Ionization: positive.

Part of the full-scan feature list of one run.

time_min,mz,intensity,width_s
0.49,139.030,3.0e0,11
0.51,299.082,7.1e0,7
0.53,110.983,1.3e1,16
0.53,383.855,1.0e1,4
0.53,282.068,9.1e0,12
0.54,117.939,1.5e1,7
0.54,157.976,4.1e0,14
0.56,382.865,1.1e1,10
0.58,223.074,1.6e1,9
0.58,113.972,1.2e1,13
0.58,133.984,1.0e1,8
0.58,495.787,5.1e0,8
0.60,108.968,1.8e1,5
0.60,117.942,1.3e1,8
0.60,135.977,8.1e0,6
0.60,100.020,7.1e0,11
0.60,156.974,5.6e0,8
0.60,126.973,4.1e0,8
0.61,185.999,1.6e1,11
0.61,155.016,7.3e0,4
0.63,101.509,6.1e0,16
0.66,153.138,5.4e0,16
0.68,223.078,1.6e1,12
1.04,511.923,1.5e1,7
1.05,580.901,1.5e1,13
1.07,294.967,1.6e1,11
1.07,434.904,1.5e1,10
1.09,565.932,7.7e0,10
1.11,401.037,1.8e1,5
1.11,451.860,1.7e1,6
1.12,368.994,1.6e1,6
1.12,187.946,1.0e1,8
1.12,161.974,7.1e0,15
1.14,145.055,1.1e1,9
1.16,446.873,1.9e1,12
1.16,558.105,1.8e1,8
1.16,356.179,1.5e1,5
1.17,582.896,1.5e1,7
1.17,232.986,1.4e1,8
1.19,338.979,1.4e1,14
